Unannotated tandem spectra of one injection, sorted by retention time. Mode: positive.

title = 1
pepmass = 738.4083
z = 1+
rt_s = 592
| m/z | I(rel) |
| --- | --- |
| 191.1431 | 2 |
| 213.1252 | 11 |
| 530.2631 | 1 |
| 532.2784 | 1 |
| 548.2736 | 21 |
| 738.4084 | 100 |

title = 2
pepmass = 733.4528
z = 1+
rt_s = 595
| m/z | I(rel) |
| --- | --- |
| 548.4052 | 12 |
| 604.4125 | 16 |
| 635.4575 | 27 |
| 648.3101 | 13 |
| 651.3311 | 75 |
| 660.3666 | 17 |
| 673.2997 | 60 |
| 675.2255 | 39 |
| 697.3649 | 39 |
| 698.4493 | 23 |
| 714.8303 | 12 |
| 715.4917 | 24 |
| 716.4480 | 100 |
| 725.2111 | 31 |

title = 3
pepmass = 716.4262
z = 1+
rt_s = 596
| m/z | I(rel) |
| --- | --- |
| 184.0703 | 7 |
| 191.0951 | 11 |
| 207.0992 | 59 |
| 285.1092 | 8 |
| 410.1382 | 100 |
| 503.3885 | 6 |
| 508.2481 | 11 |
| 547.1425 | 6 |
| 548.1635 | 46 |
| 604.3021 | 16 |
| 659.3763 | 4 |
| 660.3189 | 38 |
| 698.4026 | 7 |
| 699.4506 | 22 |

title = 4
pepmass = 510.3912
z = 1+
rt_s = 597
| m/z | I(rel) |
| --- | --- |
| 104.1320 | 91 |
| 125.0308 | 6 |
| 184.1374 | 40 |
| 407.2267 | 5 |
| 433.3973 | 17 |
| 435.0552 | 6 |
| 449.3757 | 3 |
| 450.2963 | 7 |
| 451.3949 | 25 |
| 452.2433 | 8 |
| 468.3760 | 4 |
| 492.4670 | 55 |
| 493.4359 | 100 |
| 510.3872 | 51 |

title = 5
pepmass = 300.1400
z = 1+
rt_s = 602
| m/z | I(rel) |
| --- | --- |
| 115.0696 | 3 |
| 168.1543 | 2 |
| 199.1331 | 11 |
| 208.1353 | 3 |
| 217.0955 | 2 |
| 240.1343 | 5 |
| 243.2634 | 18 |
| 255.1913 | 16 |
| 256.3114 | 13 |
| 258.1294 | 3 |
| 259.0568 | 9 |
| 280.3333 | 2 |
| 282.2870 | 21 |
| 300.1391 | 100 |

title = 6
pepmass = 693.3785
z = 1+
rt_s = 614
| m/z | I(rel) |
| --- | --- |
| 128.9541 | 5 |
| 133.0858 | 5 |
| 164.9202 | 9 |
| 184.0732 | 21 |
| 191.8513 | 5 |
| 313.7067 | 5 |
| 390.1797 | 4 |
| 523.1905 | 5 |
| 611.3975 | 7 |
| 635.3550 | 5 |
| 674.3754 | 23 |
| 675.3759 | 19 |
| 676.3705 | 5 |
| 693.3865 | 100 |

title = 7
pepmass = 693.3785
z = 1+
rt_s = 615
| m/z | I(rel) |
| --- | --- |
| 283.2537 | 15 |
| 595.4524 | 12 |
| 608.4650 | 17 |
| 611.3141 | 20 |
| 617.3278 | 11 |
| 632.6161 | 15 |
| 633.4993 | 37 |
| 634.6891 | 51 |
| 635.4345 | 72 |
| 657.4831 | 20 |
| 658.2923 | 13 |
| 674.4607 | 46 |
| 675.4851 | 100 |
| 676.5568 | 94 |

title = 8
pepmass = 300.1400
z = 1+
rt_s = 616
| m/z | I(rel) |
| --- | --- |
| 129.0540 | 3 |
| 160.0609 | 3 |
| 168.1779 | 4 |
| 184.0988 | 4 |
| 198.8634 | 4 |
| 239.9503 | 8 |
| 240.9658 | 5 |
| 254.3204 | 2 |
| 255.1969 | 14 |
| 282.1752 | 58 |
| 283.2816 | 100 |

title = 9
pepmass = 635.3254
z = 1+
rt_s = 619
| m/z | I(rel) |
| --- | --- |
| 219.1442 | 4 |
| 241.2093 | 10 |
| 271.2072 | 7 |
| 467.1461 | 5 |
| 523.2097 | 25 |
| 579.2570 | 100 |
| 617.4896 | 4 |
| 618.4803 | 7 |

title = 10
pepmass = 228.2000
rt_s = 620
| m/z | I(rel) |
| --- | --- |
| 97.1331 | 4 |
| 109.1429 | 5 |
| 151.0952 | 4 |
| 175.1619 | 44 |
| 187.0535 | 4 |
| 193.1805 | 88 |
| 210.1866 | 14 |
| 211.1167 | 100 |

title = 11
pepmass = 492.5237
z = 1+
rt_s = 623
| m/z | I(rel) |
| --- | --- |
| 114.9799 | 4 |
| 132.0066 | 16 |
| 132.9906 | 2 |
| 156.0067 | 11 |
| 173.0331 | 100 |
| 434.4711 | 11 |
| 492.5246 | 4 |

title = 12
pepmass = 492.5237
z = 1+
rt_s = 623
| m/z | I(rel) |
| --- | --- |
| 114.9691 | 9 |
| 131.9819 | 11 |
| 155.9750 | 13 |
| 173.0327 | 100 |
| 433.5193 | 6 |
| 434.4633 | 38 |
| 474.3971 | 4 |

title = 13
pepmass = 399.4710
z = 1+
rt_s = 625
| m/z | I(rel) |
| --- | --- |
| 105.0330 | 34 |
| 143.0098 | 15 |
| 149.0236 | 32 |
| 171.1636 | 15 |
| 199.0727 | 55 |
| 242.9771 | 68 |
| 268.9578 | 70 |
| 271.2877 | 12 |
| 296.2942 | 30 |
| 358.4446 | 100 |
| 376.4574 | 20 |
| 381.2864 | 26 |
| 385.3597 | 13 |

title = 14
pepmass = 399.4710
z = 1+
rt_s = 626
| m/z | I(rel) |
| --- | --- |
| 129.1357 | 4 |
| 199.2192 | 18 |
| 255.2235 | 17 |
| 269.0679 | 3 |
| 273.2402 | 7 |
| 299.1854 | 100 |
| 311.3001 | 21 |
| 340.3276 | 4 |
| 341.2166 | 3 |
| 353.3927 | 8 |
| 356.8583 | 3 |
| 359.2112 | 3 |
| 381.3320 | 23 |
| 382.3094 | 3 |

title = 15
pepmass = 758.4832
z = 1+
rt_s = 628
| m/z | I(rel) |
| --- | --- |
| 137.8945 | 6 |
| 159.1925 | 5 |
| 184.0733 | 100 |
| 221.0821 | 6 |
| 274.0293 | 6 |
| 281.0519 | 21 |
| 283.2649 | 6 |
| 341.0156 | 15 |
| 401.9065 | 6 |
| 429.4464 | 6 |
| 438.1723 | 5 |
| 456.7188 | 6 |
| 499.3694 | 5 |
| 722.7012 | 6 |

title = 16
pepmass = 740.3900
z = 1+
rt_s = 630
| m/z | I(rel) |
| --- | --- |
| 309.3555 | 33 |
| 421.3303 | 4 |
| 455.9600 | 4 |
| 548.3650 | 7 |
| 549.3487 | 28 |
| 550.2593 | 41 |
| 654.6849 | 5 |
| 658.4873 | 6 |
| 680.5704 | 13 |
| 681.4979 | 45 |
| 682.7017 | 34 |
| 722.6024 | 19 |
| 723.5662 | 100 |
| 731.8206 | 9 |

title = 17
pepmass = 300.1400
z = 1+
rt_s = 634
| m/z | I(rel) |
| --- | --- |
| 122.1132 | 27 |
| 198.9430 | 15 |
| 226.2543 | 49 |
| 239.1049 | 29 |
| 241.1801 | 61 |
| 245.2592 | 61 |
| 258.0457 | 16 |
| 264.2553 | 19 |
| 281.9591 | 80 |
| 283.1199 | 100 |

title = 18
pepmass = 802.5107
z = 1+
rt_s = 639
| m/z | I(rel) |
| --- | --- |
| 518.2759 | 23 |
| 649.8653 | 22 |
| 650.6829 | 22 |
| 717.4828 | 55 |
| 741.5816 | 31 |
| 742.5656 | 56 |
| 743.5321 | 47 |
| 744.5692 | 45 |
| 746.4848 | 24 |
| 766.5769 | 43 |
| 783.5442 | 30 |
| 784.4583 | 100 |
| 785.6010 | 73 |
| 791.2349 | 27 |

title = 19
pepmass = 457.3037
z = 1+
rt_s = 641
| m/z | I(rel) |
| --- | --- |
| 114.9799 | 5 |
| 132.0067 | 16 |
| 132.9906 | 2 |
| 156.0067 | 11 |
| 173.0332 | 100 |
| 399.2515 | 9 |
| 401.2240 | 3 |

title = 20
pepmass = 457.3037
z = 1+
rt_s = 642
| m/z | I(rel) |
| --- | --- |
| 114.9933 | 6 |
| 132.0267 | 11 |
| 156.0399 | 11 |
| 172.9753 | 100 |
| 397.1881 | 8 |
| 398.1234 | 3 |
| 399.2519 | 45 |
| 401.1648 | 30 |
| 416.1580 | 11 |
| 439.3245 | 12 |

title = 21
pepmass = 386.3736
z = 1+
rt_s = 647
| m/z | I(rel) |
| --- | --- |
| 271.1196 | 23 |
| 304.9064 | 12 |
| 325.1544 | 21 |
| 326.0510 | 70 |
| 327.0222 | 39 |
| 328.2619 | 47 |
| 329.1651 | 26 |
| 330.2761 | 17 |
| 341.3039 | 29 |
| 345.2918 | 24 |
| 351.2763 | 17 |
| 368.2678 | 90 |
| 369.3350 | 100 |
| 377.8762 | 24 |

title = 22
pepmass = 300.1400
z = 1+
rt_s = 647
| m/z | I(rel) |
| --- | --- |
| 121.1314 | 7 |
| 202.7608 | 13 |
| 211.1779 | 7 |
| 223.1760 | 9 |
| 233.1206 | 5 |
| 238.9990 | 10 |
| 256.2868 | 24 |
| 259.1595 | 15 |
| 271.8592 | 16 |
| 277.1454 | 5 |
| 281.2664 | 12 |
| 282.2700 | 26 |
| 283.3372 | 100 |

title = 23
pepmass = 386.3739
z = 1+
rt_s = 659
| m/z | I(rel) |
| --- | --- |
| 216.0877 | 7 |
| 255.0600 | 9 |
| 284.7414 | 8 |
| 297.3412 | 8 |
| 325.3809 | 9 |
| 326.0264 | 41 |
| 326.8797 | 13 |
| 328.0895 | 25 |
| 342.6649 | 21 |
| 351.1999 | 11 |
| 354.3985 | 23 |
| 368.4043 | 100 |
| 369.2843 | 71 |
| 370.0792 | 17 |

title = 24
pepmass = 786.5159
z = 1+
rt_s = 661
| m/z | I(rel) |
| --- | --- |
| 129.1265 | 4 |
| 164.9212 | 6 |
| 184.0733 | 100 |
| 194.0425 | 4 |
| 219.1739 | 28 |
| 277.9359 | 4 |
| 309.2775 | 4 |
| 310.2812 | 10 |
| 311.2951 | 11 |
| 350.1702 | 23 |
| 468.2829 | 4 |
| 517.3074 | 4 |
| 706.8412 | 4 |
| 782.9885 | 4 |

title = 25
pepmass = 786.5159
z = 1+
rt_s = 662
| m/z | I(rel) |
| --- | --- |
| 184.0283 | 14 |
| 350.1976 | 49 |
| 567.2546 | 11 |
| 568.3749 | 100 |
| 701.2857 | 22 |
| 704.3953 | 9 |
| 705.1791 | 11 |
| 726.2756 | 18 |
| 727.1583 | 12 |
| 728.2056 | 14 |
| 734.5657 | 13 |
| 767.9452 | 10 |
| 768.6078 | 22 |
| 769.4944 | 26 |

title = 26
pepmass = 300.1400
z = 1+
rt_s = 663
| m/z | I(rel) |
| --- | --- |
| 115.1104 | 9 |
| 186.8651 | 8 |
| 199.1870 | 14 |
| 217.9679 | 3 |
| 224.0413 | 14 |
| 240.0933 | 18 |
| 254.2549 | 6 |
| 259.0222 | 2 |
| 263.9323 | 18 |
| 272.3350 | 5 |
| 282.3157 | 33 |
| 283.2716 | 100 |
| 286.2690 | 4 |

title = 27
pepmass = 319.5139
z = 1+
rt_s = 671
| m/z | I(rel) |
| --- | --- |
| 138.9401 | 10 |
| 151.1070 | 12 |
| 191.1957 | 15 |
| 208.9681 | 10 |
| 237.0138 | 13 |
| 259.0130 | 44 |
| 261.2246 | 15 |
| 263.1227 | 44 |
| 277.0748 | 21 |
| 278.1248 | 43 |
| 279.0581 | 15 |
| 283.2285 | 28 |
| 301.2442 | 100 |
| 302.2634 | 23 |

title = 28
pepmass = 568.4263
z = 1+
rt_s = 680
| m/z | I(rel) |
| --- | --- |
| 338.3001 | 34 |
| 429.3578 | 5 |
| 430.3609 | 10 |
| 458.4028 | 3 |
| 476.3687 | 100 |
| 476.9845 | 2 |
| 550.4946 | 9 |
| 551.4736 | 5 |

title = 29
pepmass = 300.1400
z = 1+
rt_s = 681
| m/z | I(rel) |
| --- | --- |
| 123.1095 | 3 |
| 157.9336 | 5 |
| 160.0712 | 6 |
| 240.0197 | 47 |
| 243.9987 | 6 |
| 257.0932 | 7 |
| 259.0545 | 21 |
| 265.2551 | 6 |
| 270.1932 | 6 |
| 281.1423 | 19 |
| 282.2997 | 38 |
| 283.2484 | 100 |

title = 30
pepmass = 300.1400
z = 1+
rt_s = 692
| m/z | I(rel) |
| --- | --- |
| 81.0796 | 12 |
| 165.1924 | 20 |
| 168.1999 | 46 |
| 215.1548 | 12 |
| 240.1013 | 91 |
| 241.1048 | 8 |
| 257.2862 | 11 |
| 258.8341 | 23 |
| 282.2708 | 89 |
| 283.1946 | 100 |
| 297.2360 | 15 |

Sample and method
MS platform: LTQ Velos ETD
Study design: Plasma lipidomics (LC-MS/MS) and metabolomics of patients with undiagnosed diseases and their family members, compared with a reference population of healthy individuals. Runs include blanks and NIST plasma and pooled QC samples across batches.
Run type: pooled QC
Method: LC-MS/MS lipidomics, positive mode
Title: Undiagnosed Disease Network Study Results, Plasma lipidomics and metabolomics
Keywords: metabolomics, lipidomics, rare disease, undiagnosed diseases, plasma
